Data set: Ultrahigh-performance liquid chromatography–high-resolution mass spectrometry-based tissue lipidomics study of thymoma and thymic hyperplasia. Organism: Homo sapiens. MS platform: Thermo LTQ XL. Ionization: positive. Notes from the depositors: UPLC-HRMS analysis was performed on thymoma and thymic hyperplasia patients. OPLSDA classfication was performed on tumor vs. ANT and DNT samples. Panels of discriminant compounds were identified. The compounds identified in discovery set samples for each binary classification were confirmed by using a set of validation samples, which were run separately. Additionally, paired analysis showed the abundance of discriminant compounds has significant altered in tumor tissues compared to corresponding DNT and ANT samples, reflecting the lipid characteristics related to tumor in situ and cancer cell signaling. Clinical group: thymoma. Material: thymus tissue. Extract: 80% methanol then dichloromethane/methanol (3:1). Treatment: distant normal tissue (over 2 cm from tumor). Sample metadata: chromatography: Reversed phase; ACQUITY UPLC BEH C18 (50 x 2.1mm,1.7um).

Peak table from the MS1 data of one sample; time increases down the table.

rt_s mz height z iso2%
291 198.733 3.0e3 - -
292 554.475 7.7e3 1 -
292 826.592 4.9e3 - -
293 628.584 1.1e4 1 -
293 103.122 1.0e4 - -
294 123.055 3.8e4 - -
294 437.344 1.8e4 1 -
294 156.149 4.9e3 - -
294 198.724 3.1e3 - -
296 132.101 7.0e4 - -
296 696.573 3.3e3 - -
297 562.564 6.2e3 1 -
298 115.122 6.5e4 - -
298 675.542 4.4e4 1 7
299 654.563 5.5e3 1 -
299 131.117 3.7e3 - -
300 145.169 7.3e4 - -
300 547.518 5.6e4 1 -
300 652.633 4.0e4 1 7
300 457.434 3.6e3 - -
301 144.101 1.1e4 - -
301 686.553 3.0e3 1 -
303 416.371 4.7e3 1 -
303 686.179 4.6e3 1 -
303 574.532 3.2e3 1 -
304 680.580 7.4e3 1 -
304 652.548 4.5e3 1 -
306 116.143 3.8e4 - -
307 100.111 2.2e4 - -
307 658.621 4.1e3 - -
307 626.212 3.0e3 1 -
308 121.122 7.4e4 - -
308 115.122 6.2e4 - -
308 464.371 5.4e3 - -
308 431.382 3.0e3 - -
310 132.101 7.1e4 - -
310 754.534 6.8e3 1 -
310 704.519 5.3e3 1 -
310 678.564 4.3e3 - -
312 145.169 7.2e4 1 -
312 460.267 8.8e3 - -
312 116.081 3.0e3 - -
313 132.101 6.7e4 1 -
313 111.091 6.1e4 1 -
313 830.566 1.7e4 1 -
313 158.117 4.0e3 - -
314 103.130 2.4e4 - -
314 510.485 9.9e3 - -
315 104.106 2.2e4 - -
315 325.219 4.7e3 - -
316 145.169 7.4e4 - -
316 125.107 2.5e4 - -
316 139.049 4.7e3 - -
316 864.808 3.8e3 - -
319 205.085 4.7e3 - -
321 698.497 3.3e4 1 8
321 754.556 3.6e3 1 -
322 102.125 5.4e3 - -
322 531.348 4.9e3 - -
323 138.054 7.9e3 - -
323 167.154 4.2e3 - -
323 144.981 3.2e3 - -
325 369.351 6.9e4 1 -
325 1153.716 2.5e4 1 27
325 860.562 4.9e3 - -
325 1170.745 4.7e3 1 -
325 536.514 3.2e3 - -
326 826.592 1.3e4 1 14
326 628.584 5.4e3 1 -
326 196.840 5.1e3 - -
326 795.561 4.2e3 - -
327 111.091 5.7e4 - -
328 294.981 7.5e3 - -
328 150.112 7.5e3 - -
329 384.346 4.6e4 - -
329 510.486 1.6e4 1 -
329 820.783 8.3e3 1 20
329 146.165 6.2e3 - -
329 856.580 5.3e3 1 -
329 802.592 4.8e3 - -
329 677.556 4.7e3 - -
329 355.367 4.0e3 - -
329 628.548 3.9e3 1 -
329 265.195 3.3e3 - -
330 338.341 2.4e4 1 -
330 356.939 1.1e4 - -
330 283.018 1.0e4 - -
330 788.519 7.1e3 1 -
330 196.843 6.9e3 - -
330 224.956 6.7e3 - -
330 623.606 5.0e3 - -
330 305.078 4.3e3 - -
330 494.967 3.9e3 - -
330 201.008 3.0e3 - -
331 267.982 3.0e4 - -
331 384.934 2.8e4 - -
331 265.008 2.2e4 - -
331 487.038 1.8e4 - -
331 221.060 1.3e4 - -
331 378.999 1.1e4 - -
331 223.148 1.1e4 - -
331 122.080 8.1e3 - -
331 406.916 7.6e3 - -
331 488.392 5.7e3 1 -
331 198.729 5.2e3 - -
331 602.476 4.9e3 - -
331 514.955 4.2e3 - -
331 231.971 3.8e3 - -
331 504.970 3.6e3 - -
331 794.908 3.5e3 - -
331 429.277 3.4e3 - -
331 105.042 3.3e3 - -
332 385.349 7.6e3 - -
332 272.937 7.3e3 - -
332 518.913 5.6e3 - -
332 318.942 5.1e3 - -
332 398.985 4.8e3 - -
332 307.054 4.6e3 - -
332 287.073 4.1e3 - -
332 259.965 3.8e3 - -
332 130.122 3.5e3 - -
332 682.361 3.0e3 - -
333 721.642 4.0e3 1 -
333 490.918 3.5e3 - -
333 434.910 3.0e3 - -
334 111.091 5.8e4 - -
334 324.216 3.3e4 - -
334 187.126 7.2e3 - -
334 194.060 5.8e3 - -
334 578.475 3.8e3 - -
334 316.963 3.3e3 - -
334 1194.814 3.1e3 1 -
335 145.169 7.1e4 - -
335 115.122 6.6e4 - -
335 494.563 5.2e3 - -
335 790.556 3.4e3 1 -
335 827.659 3.2e3 - -
336 832.582 1.0e4 1 -
338 134.986 8.5e3 - -
338 784.544 5.2e3 1 -
339 654.564 1.1e4 1 -
339 626.532 6.9e3 1 -
339 545.458 6.0e3 - -
339 470.418 5.7e3 - -
339 738.503 5.5e3 1 -
339 158.117 3.2e3 - -
340 132.101 6.9e4 - -
340 198.730 4.4e3 - -
341 196.154 6.7e3 - -
341 502.314 4.9e3 - -
341 632.606 4.1e3 - -
342 680.580 7.0e3 - -
342 386.376 6.6e3 1 -
342 842.587 4.7e3 1 -
342 600.590 4.2e3 1 -
342 703.571 3.2e3 - -
342 356.351 3.0e3 - -
343 466.532 1.9e4 1 -
343 114.065 6.3e3 - -
343 111.055 3.7e3 - -
344 544.455 2.0e4 - -
345 721.582 4.2e3 1 -
346 902.573 2.7e4 1 13
348 556.564 1.4e4 1 -
353 540.551 6.8e4 1 -
353 196.841 8.9e3 - -
354 541.997 3.9e3 - -
354 540.316 3.4e3 - -
354 541.624 3.4e3 - -
355 832.580 1.3e4 1 -
355 135.135 1.2e4 - -
355 135.385 5.8e3 - -
355 794.915 4.9e3 - -
355 429.296 4.3e3 - -
355 135.260 3.9e3 - -
355 540.301 3.9e3 3 -
355 360.361 3.6e3 - -
355 540.295 3.4e3 - -
356 196.843 9.8e3 - -
356 541.575 8.7e3 - -
356 198.736 5.7e3 - -
356 541.743 3.7e3 - -
357 541.557 2.2e4 1 -
357 540.580 1.5e4 1 -
357 540.455 1.3e4 1 -
357 540.479 1.2e4 1 -
357 540.608 1.2e4 1 -
357 540.594 1.2e4 - -
357 764.518 9.4e3 1 -
357 540.465 9.2e3 1 -
357 541.503 7.6e3 - -
357 198.731 7.2e3 - -
357 273.493 6.4e3 - -
357 541.458 5.4e3 - -
357 768.548 4.7e3 1 -
357 640.564 4.1e3 1 -
357 143.081 3.2e3 - -
357 244.190 3.1e3 - -
358 566.548 2.5e4 1 6
358 198.734 3.7e3 - -
358 541.633 3.5e3 - -
359 111.091 5.7e4 - -
359 540.440 7.5e3 1 -
359 618.195 3.4e3 - -
360 540.417 4.8e3 - -
360 540.644 4.7e3 - -
361 132.101 6.9e4 - -
361 852.555 3.1e3 - -
361 652.446 3.0e3 - -
362 145.169 7.5e4 - -
362 524.501 4.7e3 - -
362 668.558 3.8e3 - -
364 540.506 1.3e4 - -
364 719.566 7.9e3 1 -
364 630.506 4.1e3 - -
364 198.728 3.7e3 - -
365 115.122 5.7e4 - -
365 111.091 5.1e4 - -
365 658.536 4.8e3 1 -
366 132.101 7.1e4 - -
366 231.116 4.9e3 - -
366 564.193 4.9e3 1 -
366 580.574 3.8e3 - -
366 654.563 3.7e3 1 -
366 680.579 3.0e3 - -
369 145.169 7.1e4 - -
369 494.490 6.8e3 1 -
369 540.157 5.5e3 - -
369 632.606 4.4e3 - -
370 241.252 3.1e4 1 -
370 283.299 2.9e4 1 -
370 631.493 5.3e3 - -
370 123.091 4.7e3 - -
370 540.511 3.3e3 - -
372 309.314 3.3e3 - -
373 111.091 5.5e4 - -
374 143.154 1.4e4 - -
374 266.284 8.8e3 - -
375 744.551 1.5e4 1 14
375 740.519 6.8e3 1 -
375 600.517 6.1e3 1 -
377 150.112 6.0e3 - -
377 730.535 3.7e3 - -
379 686.554 3.3e3 1 -
380 145.169 7.4e4 - -
380 132.101 6.9e4 - -
380 117.138 2.9e4 - -
380 125.107 2.4e4 - -
380 556.527 6.7e3 1 -
380 1024.674 4.7e3 1 -
380 714.504 4.3e3 - -
380 194.117 3.7e3 - -
381 576.547 9.8e3 1 -
382 115.122 6.0e4 - -
382 832.582 2.6e4 1 12
382 554.475 7.3e3 1 -
383 324.216 3.0e4 - -
383 582.507 1.8e4 1 -
383 858.597 8.4e3 1 -
383 661.640 6.9e3 - -
383 770.565 3.4e3 1 -
387 436.341 7.0e4 - -
387 103.122 1.1e4 - -
387 196.841 5.1e3 - -
387 792.586 4.2e3 1 -
387 658.621 4.1e3 - -
387 118.122 3.9e3 - -
389 522.595 1.1e4 - -
390 660.637 1.4e4 - -
391 132.101 6.6e4 - -
391 510.486 1.8e4 1 -
391 590.595 5.4e3 1 -
391 670.530 3.1e3 1 -
393 555.543 4.9e3 1 -
393 592.564 3.8e3 - -
394 196.843 6.3e3 - -
394 580.491 5.6e3 1 -
396 725.553 1.8e4 1 6
396 704.546 1.1e4 - -
396 706.505 3.0e3 - -
397 132.101 7.2e4 - -
397 773.536 3.4e4 1 11
397 175.896 5.3e3 - -
397 273.493 4.8e3 - -
397 685.564 3.1e3 - -
398 113.107 6.6e4 - -
398 196.837 6.1e3 - -
398 704.617 5.7e3 - -
398 715.549 5.6e3 2 -
398 907.514 5.5e3 1 -
398 841.522 4.4e3 1 -
399 703.694 4.3e3 - -
400 612.590 2.3e4 1 -
400 703.444 3.1e3 - -
401 703.615 9.2e3 - -
401 704.607 7.5e3 - -
401 703.526 7.0e3 - -
401 622.479 3.3e3 - -
402 764.521 6.7e4 1 7
402 862.622 3.4e4 1 15
402 703.519 6.2e3 - -
404 581.560 2.4e4 1 7
404 707.556 3.2e3 - -
405 356.351 3.6e3 - -
407 782.490 4.6e3 - -
408 790.534 1.4e4 1 -
408 198.730 4.5e3 - -
409 729.588 3.5e4 1 8
409 783.599 9.3e3 - -
409 195.644 4.9e3 - -
410 898.534 7.9e3 1 -
410 592.563 6.5e3 1 -
410 494.563 5.6e3 - -
410 732.586 4.3e3 - -
410 732.524 4.2e3 1 -
411 782.528 1.5e4 1 12
411 804.547 1.1e4 1 -
411 782.454 4.5e3 1 -
411 808.624 3.9e3 - -
412 554.548 2.5e4 1 7
412 198.731 4.6e3 - -
413 196.840 7.0e3 - -
413 783.527 5.1e3 - -
413 198.733 3.1e3 - -
414 608.522 7.3e3 1 -
414 580.491 5.7e3 1 -
415 113.107 6.9e4 - -
415 150.112 4.1e3 - -
416 141.138 7.5e3 - -
416 808.545 4.1e3 - -
417 522.522 6.1e3 1 -
417 116.126 3.1e3 - -
419 656.522 4.4e3 1 -
420 684.553 6.2e3 1 -
421 113.107 7.1e4 - -
423 634.538 2.1e4 1 -
424 606.507 1.4e4 - -
424 102.125 3.3e3 - -
427 834.598 5.5e4 1 11
427 759.527 7.6e3 - -
427 607.510 4.5e3 - -
427 758.870 4.0e3 - -
427 758.273 3.0e3 - -
428 758.670 1.1e4 1 -
428 758.475 9.1e3 1 -
428 942.521 5.1e3 1 -
428 759.479 5.1e3 - -
428 758.399 3.2e3 3 -
430 846.539 5.1e3 1 -
430 189.770 3.1e3 - -
431 780.548 2.4e4 1 -
431 759.539 2.1e4 1 -
431 564.533 1.8e4 1 -
431 189.644 1.0e4 2 -
431 196.840 8.4e3 - -
431 1008.512 5.3e3 - -
431 759.459 3.8e3 - -
431 758.219 3.2e3 - -
431 759.763 3.0e3 - -
432 759.633 7.7e3 - -
432 189.895 4.4e3 - -
432 758.797 4.3e3 - -
432 759.676 3.5e3 - -
432 888.589 3.1e3 - -
433 874.534 1.7e4 1 19
433 758.499 1.2e4 1 -
433 836.539 1.2e4 1 18
433 758.645 1.1e4 1 -
433 759.498 6.5e3 - -
433 273.493 6.4e3 - -
433 758.440 5.6e3 3 -
433 198.727 5.5e3 - -
433 758.731 4.9e3 - -
433 794.903 4.2e3 - -
433 682.361 3.7e3 1 -
434 700.571 6.1e4 1 8
434 758.524 1.6e4 1 -
434 196.838 8.7e3 - -
434 745.628 7.8e3 1 -
434 198.726 5.6e3 - -
434 914.526 4.0e3 - -
434 759.697 4.0e3 - -
434 275.277 3.8e3 - -
434 759.711 3.0e3 - -
435 658.538 7.0e3 - -
435 198.730 5.3e3 - -
435 796.521 3.5e3 - -
436 758.768 3.7e3 1 -
436 523.598 3.3e3 - -
436 900.550 3.1e3 - -
436 622.481 3.1e3 - -
437 690.504 1.6e4 1 -
437 759.510 4.0e3 - -
438 430.406 1.4e4 - -
438 806.564 4.7e3 1 -
438 786.608 3.6e3 - -
438 784.632 3.3e3 - -
438 659.540 3.0e3 - -
439 758.607 1.2e4 - -
439 784.623 6.0e3 1 -
